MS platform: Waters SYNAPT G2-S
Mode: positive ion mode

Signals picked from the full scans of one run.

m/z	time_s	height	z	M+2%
466.318	609	1.2e3	-	-
271.188	609	9.5e2	-	-
465.318	609	6.3e2	-	-
449.199	609	5.0e2	-	-
352.102	609	4.2e2	-	-
232.170	609	3.1e2	-	-
165.049	609	2.8e2	-	-
354.287	612	4.8e2	-	-
540.799	612	4.2e2	-	-
443.184	612	3.9e2	-	-
758.222	612	3.8e2	-	-
362.150	612	3.5e2	-	-
691.490	612	3.4e2	-	-
401.143	612	3.4e2	-	-
280.100	612	3.2e2	-	-
194.128	612	3.1e2	-	-
141.067	612	2.9e2	-	-
339.287	617	8.5e2	-	-
471.365	617	8.1e2	-	-
385.235	617	6.0e2	-	-
347.131	617	4.4e2	-	-
244.924	617	3.4e2	-	-
577.245	617	3.3e2	-	-
846.708	617	3.2e2	-	-
273.131	617	3.1e2	-	-
191.130	617	3.0e2	-	-
292.074	617	2.2e2	-	-
495.338	620	2.0e3	-	-
383.313	620	1.8e3	-	-
637.399	620	1.0e3	-	-
530.847	620	5.0e2	-	-
370.867	620	3.7e2	-	-
472.809	620	3.6e2	-	-
277.103	620	3.6e2	-	-
190.134	620	3.3e2	-	-
284.826	620	3.3e2	-	-
533.214	620	2.9e2	-	-
139.124	625	5.4e2	-	-
478.838	625	4.6e2	-	-
303.105	625	4.5e2	-	-
207.098	625	4.0e2	-	-
770.853	625	3.5e2	-	-
338.108	625	2.9e2	-	-
760.222	625	2.1e2	-	-
257.136	628	1.5e3	-	-
218.108	628	8.3e2	-	-
343.173	628	4.9e2	-	-
229.105	628	4.7e2	-	-
572.833	628	4.4e2	-	-
787.583	628	4.1e2	-	-
398.240	628	4.0e2	-	-
438.855	628	3.5e2	-	-
675.513	628	2.8e2	-	-
631.111	628	2.8e2	-	-
246.104	628	2.6e2	-	-
271.152	632	1.2e3	-	-
640.821	632	5.7e2	-	-
247.169	632	5.4e2	-	-
274.173	632	5.0e2	-	-
430.391	632	4.3e2	-	-
144.928	632	3.9e2	-	-
504.849	632	3.7e2	-	-
221.116	632	3.5e2	-	-
359.202	632	3.3e2	-	-
708.804	632	3.2e2	-	-
705.507	637	6.5e2	-	-
382.315	637	5.2e2	-	-
259.152	637	4.3e2	-	-
218.115	637	2.8e2	-	-
556.770	637	2.7e2	-	-
333.335	637	2.6e2	-	-
771.611	637	2.5e2	-	-
301.075	640	1.7e3	1	-
409.272	640	1.5e3	-	-
161.108	640	4.0e2	-	-
299.145	640	3.3e2	-	-
478.831	640	3.3e2	-	-
190.110	640	3.3e2	-	-
289.068	640	3.2e2	-	-
380.900	640	2.7e2	-	-
537.353	640	2.6e2	-	-
221.075	640	2.4e2	-	-
448.888	640	2.1e2	-	-
375.214	645	1.4e3	-	-
301.162	645	1.1e3	-	-
514.871	645	7.7e2	-	-
167.080	645	5.0e2	-	-
719.522	645	3.2e2	-	-
181.072	645	2.8e2	-	-
241.177	645	2.8e2	-	-
165.139	645	2.5e2	-	-
258.822	645	2.5e2	-	-
551.401	648	4.8e2	-	-
283.224	648	4.6e2	-	-
561.361	648	4.3e2	-	-
614.808	648	3.4e2	-	-
831.680	648	3.2e2	-	-
166.109	648	3.1e2	-	-
299.183	648	2.8e2	-	-
217.145	648	2.4e2	-	-
718.830	653	6.3e2	-	-
634.877	653	4.8e2	-	-
385.292	653	4.5e2	-	-
489.194	653	4.3e2	-	-
280.096	653	4.1e2	-	-
761.569	653	4.0e2	-	-
464.861	653	3.2e2	-	-
747.551	653	3.0e2	-	-
557.094	653	3.0e2	-	-
339.158	653	2.4e2	-	-
273.094	657	2.0e3	1	-
361.147	657	1.5e3	-	-
151.087	657	4.5e2	-	-
156.080	657	4.4e2	-	-
260.898	657	3.1e2	-	-
642.818	657	2.5e2	-	-
124.076	657	2.3e2	-	-
376.257	657	2.1e2	-	-
227.126	660	5.8e2	-	-
802.800	660	5.4e2	-	-
303.104	660	4.2e2	-	-
789.598	660	3.7e2	-	-
309.203	660	3.7e2	-	-
257.100	660	3.2e2	-	-
261.146	660	2.6e2	-	-
705.131	660	2.1e2	-	-
582.403	665	1.7e3	-	-
163.097	665	7.1e2	-	-
224.028	665	5.0e2	-	-
147.092	665	4.4e2	-	-
244.925	665	4.4e2	-	-
350.255	665	4.3e2	-	-
262.180	665	4.3e2	-	-
118.066	665	4.1e2	-	-
231.146	665	4.0e2	-	-
135.092	665	3.6e2	-	-
173.108	665	2.1e2	-	-
367.153	668	1.1e3	-	-
420.885	668	1.0e3	-	-
240.003	668	3.3e2	-	-
221.163	668	3.2e2	-	-
760.821	668	3.2e2	-	-
167.091	668	2.2e2	-	-
201.110	673	5.0e2	-	-
338.340	673	3.7e2	-	-
546.824	673	3.5e2	-	-
640.813	673	2.8e2	-	-
354.895	673	2.3e2	-	-
243.120	676	1.1e3	-	-
786.821	676	5.5e2	-	-
165.103	676	4.3e2	-	-
171.063	676	4.0e2	-	-
383.130	676	3.0e2	-	-
572.837	676	2.9e2	-	-
204.124	676	2.7e2	-	-
389.250	676	2.7e2	-	-
611.421	681	1.6e3	-	-
177.114	681	5.7e2	-	-
285.131	681	5.6e2	-	-
318.124	681	4.8e2	-	-
190.134	681	4.3e2	-	-
149.108	681	4.2e2	-	-
284.331	681	3.6e2	-	-
838.835	681	3.0e2	-	-
202.135	681	2.7e2	-	-
151.098	681	2.5e2	-	-
665.298	681	2.2e2	-	-
180.065	681	2.1e2	-	-
650.861	681	2.0e2	-	-
171.100	685	1.4e3	-	-
213.146	685	1.0e3	-	-
164.118	685	8.3e2	-	-
182.059	685	5.9e2	-	-
343.173	685	4.1e2	-	-
203.129	685	3.3e2	-	-
817.672	685	3.2e2	-	-
249.049	685	3.1e2	-	-
192.114	685	3.0e2	-	-
471.287	685	2.4e2	-	-
141.067	685	2.4e2	-	-
160.087	685	2.4e2	-	-
329.157	685	2.2e2	-	-
363.930	685	2.0e2	-	-
530.849	688	6.2e2	-	-
770.844	688	3.3e2	-	-
191.030	688	3.0e2	-	-
260.895	688	2.9e2	-	-
181.108	688	2.4e2	-	-
126.092	688	2.3e2	-	-
658.792	688	2.3e2	-	-
230.248	693	1.2e3	-	-
138.103	693	1.2e3	-	-
111.092	693	8.5e2	-	-
135.003	693	7.4e2	-	-
373.221	693	4.7e2	-	-
380.899	693	3.6e2	-	-
259.079	693	3.4e2	-	-
279.193	693	3.4e2	-	-
149.023	693	2.3e2	-	-
215.089	696	7.4e2	-	-
